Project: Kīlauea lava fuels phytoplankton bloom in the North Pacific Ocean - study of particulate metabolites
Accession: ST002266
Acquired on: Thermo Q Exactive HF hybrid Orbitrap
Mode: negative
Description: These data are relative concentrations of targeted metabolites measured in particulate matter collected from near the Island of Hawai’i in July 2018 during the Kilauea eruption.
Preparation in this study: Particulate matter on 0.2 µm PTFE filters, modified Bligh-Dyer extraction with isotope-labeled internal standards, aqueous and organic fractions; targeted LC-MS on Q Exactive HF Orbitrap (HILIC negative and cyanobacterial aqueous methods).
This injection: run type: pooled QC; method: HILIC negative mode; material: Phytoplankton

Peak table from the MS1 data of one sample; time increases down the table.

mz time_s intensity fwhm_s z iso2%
212.8723 1051 6.2e4 10 - -
61.0169 1052 2.4e5 6 - -
145.0511 1052 1.9e5 6 - -
60.9668 1052 1.6e5 11 - -
163.0618 1052 1.0e5 6 - -
61.0095 1052 9.5e4 10 - -
141.0006 1053 1.7e5 111 - -
138.0187 1053 7.6e4 11 - -
250.9224 1056 7.9e4 24 - -
60.9474 1058 1.7e5 20 - -
85.0283 1058 8.4e4 10 - -
161.9792 1058 7.2e4 6 - -
112.9362 1059 2.4e5 12 - -
60.9793 1059 1.4e5 21 - -
101.0232 1062 9.0e4 38 - -
117.0182 1065 5.8e4 11 - -
61.0269 1066 1.8e5 20 - -
60.9664 1066 1.2e5 6 - -
161.9793 1066 7.6e4 20 - -
82.9529 1066 7.6e4 10 - -
311.8975 1066 7.0e4 12 - -
92.9587 1067 9.7e4 50 - -
171.1383 1069 8.7e4 11 - -
560.8763 1069 5.6e4 7 - -
118.0401 1070 1.2e5 5 - -
132.0557 1072 2.4e5 6 - -
131.0353 1072 2.0e5 5 - -
213.0736 1073 2.6e5 18 - -
319.8862 1074 5.4e4 6 - -
125.8991 1076 2.2e5 6 - -
63.9995 1076 9.0e4 6 - -
172.9763 1076 6.3e4 12 - -
311.3984 1076 4.4e4 8 - -
60.9474 1077 1.3e5 11 - -
250.9223 1078 9.0e4 10 - -
61.0041 1080 1.5e5 19 - -
60.9739 1080 9.0e4 11 - -
193.9728 1080 6.8e4 6 - -
134.0350 1081 1.1e5 13 - -
143.9147 1081 8.5e4 16 - -
117.0183 1081 6.4e4 16 - -
138.0187 1082 1.1e5 25 - -
61.0037 1083 1.6e5 56 - -
135.9817 1083 1.3e5 6 - -
173.1038 1083 1.2e5 23 - -
227.7004 1083 1.1e5 12 - -
60.9667 1083 9.7e4 6 - -
132.0557 1084 2.8e5 5 - -
121.0509 1084 1.7e5 8 - -
118.0401 1084 1.2e5 29 - -
171.0668 1084 1.0e5 7 - -
89.0232 1086 7.1e4 22 - -
133.0173 1087 7.3e4 6 - -
61.0270 1088 2.2e5 72 - -
87.0076 1088 7.3e4 6 - -
129.0911 1089 8.7e4 44 - -
212.8342 1091 6.5e4 6 - -
129.0547 1092 8.8e4 5 - -
211.2817 1092 5.9e4 6 - -
271.9008 1093 7.3e4 9 - -
138.0188 1094 9.5e4 12 - -
171.1383 1094 9.4e4 31 - -
270.0660 1094 9.3e4 45 - -
133.0510 1096 1.2e5 10 - -
120.0556 1096 1.1e5 11 - -
105.0447 1096 1.0e5 14 - -
133.0173 1097 7.2e4 9 - -
60.9664 1098 1.5e5 13 - -
162.9760 1098 1.2e5 7 - -
60.9672 1099 1.3e5 5 - -
61.0092 1099 1.2e5 28 - -
172.9763 1099 6.2e4 14 - -
61.0044 1100 1.0e5 7 - -
87.0075 1100 6.7e4 7 - -
98.0236 1101 1.2e5 28 - -
61.0108 1102 1.1e5 9 - -
125.8991 1103 2.8e5 29 - -
227.6992 1103 1.1e5 12 - -
193.9727 1103 9.2e4 7 - -
250.9630 1103 7.4e4 10 - -
214.8328 1103 6.2e4 7 - -
109.9409 1106 7.0e4 13 - -
60.9570 1108 1.7e5 7 - -
312.8970 1108 1.1e5 13 - -
82.9530 1108 6.6e4 7 - -
60.9474 1109 1.9e5 8 - -
256.2363 1109 6.9e4 23 - -
92.9587 1110 8.4e4 10 - -
310.8980 1110 7.9e4 6 - -
250.9227 1110 7.6e4 7 - -
133.0173 1110 6.7e4 6 - -
227.6968 1112 1.4e5 46 - -
212.8343 1112 7.3e4 25 - -
143.9147 1112 6.0e4 8 - -
161.9793 1113 8.4e4 33 - -
60.9794 1114 1.1e5 13 - -
60.9670 1115 1.4e5 8 - -
560.8759 1115 1.1e5 37 - -
172.9762 1115 6.4e4 6 - -
107.9331 1116 1.1e5 46 - -
228.0699 1116 8.7e4 18 - -
61.0092 1117 9.4e4 5 - -
234.9474 1117 7.5e4 12 - -
312.3978 1117 6.9e4 18 - -
117.0183 1117 5.7e4 7 - -
61.0095 1118 1.1e5 22 - -
132.0558 1119 1.7e5 19 - -
138.0187 1119 8.5e4 8 - -
133.0173 1121 8.6e4 21 - -
61.0169 1122 2.6e5 14 - -
120.0557 1122 1.1e5 11 - -
61.0038 1123 1.1e5 26 - -
96.9763 1123 8.2e4 21 - -
105.0447 1124 1.0e5 9 - -
63.9995 1124 7.9e4 11 - -
109.9409 1124 7.6e4 13 - -
92.9587 1125 7.5e4 10 - -
61.0096 1127 1.1e5 6 - -
60.9474 1129 2.0e5 47 - -
129.0911 1129 1.1e5 11 - -
249.9705 1129 8.9e4 31 - -
237.1245 1129 7.2e4 6 - -
61.0358 1130 1.7e5 17 - -
87.0075 1130 9.8e4 9 - -
61.0170 1132 2.4e5 5 - -
138.9312 1132 1.3e5 6 - -
158.9246 1133 2.2e5 9 - -
60.9672 1133 1.6e5 6 - -
118.9411 1134 1.7e5 14 - -
60.9742 1135 1.0e5 12 - -
327.8750 1136 8.1e4 13 - -
157.0115 1137 7.6e4 5 - -
195.9470 1137 5.5e4 7 - -
224.8776 1138 7.0e4 7 - -
311.8976 1138 5.7e4 6 - -
199.1698 1140 7.2e4 14 - -
258.9113 1141 8.3e4 7 - -
193.9728 1141 8.0e4 28 - -
228.0699 1142 8.9e4 20 - -
212.8342 1142 7.4e4 19 - -
87.0076 1142 5.6e4 5 - -
98.0236 1143 7.1e4 14 - -
172.9760 1143 6.1e4 9 - -
214.0799 1144 2.7e5 18 - -
61.0270 1144 2.0e5 27 - -
166.9517 1146 6.1e4 10 - -
157.0115 1146 5.5e4 6 - -
138.0186 1147 7.4e4 9 - -
81.0446 1147 7.2e4 5 - -
165.0186 1147 5.8e4 6 - -
161.9793 1147 7.2e4 7 - -
227.6931 1149 1.0e5 11 - -
184.9373 1150 7.7e4 15 - -
312.8969 1151 8.2e4 6 - -
60.9664 1152 1.0e5 12 - -
61.0033 1153 1.5e5 8 - -
311.8978 1153 7.4e4 6 - -
190.9182 1154 1.3e5 30 - -
136.9785 1154 7.5e4 9 - -
87.0075 1154 6.7e4 13 - -
96.9763 1154 6.6e4 8 - -
148.0503 1155 7.8e4 8 - -
328.9056 1159 8.5e4 15 - -
161.9793 1159 7.8e4 8 - -
318.8866 1159 6.6e4 4 - -
145.0511 1160 2.5e5 8 - -
157.1226 1160 2.4e5 169 - -
98.0236 1160 1.1e5 23 - -
264.9432 1161 1.4e5 7 - -
60.9742 1161 1.0e5 21 - -
218.9696 1161 9.9e4 48 - -
148.1123 1161 7.5e4 10 - -
104.9852 1162 1.7e5 35 - -
112.9844 1162 8.8e4 19 - -
120.0556 1163 2.8e5 8 - -
131.0353 1163 2.7e5 9 - -
105.0447 1163 2.6e5 6 - -
91.0290 1163 2.6e5 9 - -
118.0399 1163 2.4e5 9 - -
157.0510 1163 1.8e5 12 - -
121.0508 1163 1.8e5 10 - -
92.0242 1163 1.4e5 33 - -
129.0547 1163 8.5e4 18 - -
363.8706 1164 1.1e5 6 - -
61.0065 1165 1.1e5 8 - -
99.9246 1166 9.5e4 6 - -
61.0359 1167 1.7e5 56 - -
61.0095 1167 1.3e5 16 - -
61.0270 1168 2.0e5 13 - -
270.0660 1168 1.1e5 50 - -
560.8762 1168 7.1e4 14 - -
61.0169 1169 1.9e5 15 - -
60.9668 1169 1.4e5 10 - -
140.9646 1169 1.1e5 238 - -
184.9373 1169 1.0e5 53 - -
283.6296 1169 8.5e4 235 - -
227.6947 1170 1.3e5 23 - -
234.9472 1170 9.4e4 5 - -
228.0700 1170 8.9e4 29 - -
85.0283 1170 7.0e4 24 - -
